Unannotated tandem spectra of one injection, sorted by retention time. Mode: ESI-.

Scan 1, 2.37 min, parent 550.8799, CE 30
<peak_mz>84.0726 207.2088 241.2454 275.1736 284.8183 311.0095 411.7741</peak_mz>
<intensity>77 83 80 85 82 100 82</intensity>

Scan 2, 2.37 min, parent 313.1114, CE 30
<peak_mz>75.0080 91.0211 100.0188 100.9327 105.0677 110.1407 116.9275 213.9110 282.1740 305.1262 313.1105</peak_mz>
<intensity>18 28 19 22 19 18 100 20 21 19 93</intensity>

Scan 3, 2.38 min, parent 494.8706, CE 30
<peak_mz>124.9374 125.8688 143.1820 339.3342 425.3883 432.4309 464.9234 468.1466</peak_mz>
<intensity>76 83 84 84 88 100 96 91</intensity>

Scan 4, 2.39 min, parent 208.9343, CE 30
<peak_mz>62.0565 83.0508 112.9846 148.1355 172.8710 176.9150</peak_mz>
<intensity>61 51 100 50 56 62</intensity>

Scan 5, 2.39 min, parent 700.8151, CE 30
<peak_mz>100.9326 104.0686 115.9198 128.1648 158.9750 176.1642 402.6586 607.1238</peak_mz>
<intensity>67 51 90 57 100 54 68 61</intensity>

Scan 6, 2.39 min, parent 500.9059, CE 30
<peak_mz>61.9870 199.8424 210.1521 236.8668 294.7862 340.3700 340.8859 355.1763</peak_mz>
<intensity>8 5 100 6 7 6 6 5</intensity>

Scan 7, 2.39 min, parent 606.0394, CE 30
<peak_mz>61.9872 149.1512 162.0476 165.1150 277.0520 406.9445 560.0518</peak_mz>
<intensity>100 55 64 46 62 58 57</intensity>

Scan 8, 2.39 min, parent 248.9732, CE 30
<peak_mz>112.9845 248.9730</peak_mz>
<intensity>1 100</intensity>

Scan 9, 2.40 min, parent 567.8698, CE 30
<peak_mz>50.9665 51.9757 61.9872 131.9984 132.8825 162.0345 172.2250 217.2737 286.0708 342.4152 368.3995 382.9801</peak_mz>
<intensity>51 50 100 57 43 52 48 50 46 49 54 52</intensity>

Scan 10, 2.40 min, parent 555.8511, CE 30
<peak_mz>50.9997 61.9873 160.8551 226.2602 327.3718 536.6385</peak_mz>
<intensity>22 100 23 23 22 22</intensity>

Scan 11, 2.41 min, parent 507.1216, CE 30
<peak_mz>162.0514 162.9120 165.0401 210.1721 210.1796 210.1922 212.8189 223.0281 280.9294 419.0735 425.0600</peak_mz>
<intensity>12 11 23 24 78 100 12 33 13 12 12</intensity>

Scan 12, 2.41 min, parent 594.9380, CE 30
<peak_mz>107.9903 110.9689 126.0977 138.9654 141.9541 158.9744 242.2604 320.8004 401.6520 423.0721 564.0660</peak_mz>
<intensity>77 86 74 73 92 100 84 92 77 83 84</intensity>

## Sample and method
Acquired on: Thermo Q Exactive HF-X Orbitrap
Run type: pooled QC
Method: reversed phase C30, polarity switching
Sample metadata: sec fraction: QC Pool; chromatography: Reversed phase; Thermo Accucore C30 (150 x 2.1 mm, 2.6 µm); material: Blood (plasma)
Study: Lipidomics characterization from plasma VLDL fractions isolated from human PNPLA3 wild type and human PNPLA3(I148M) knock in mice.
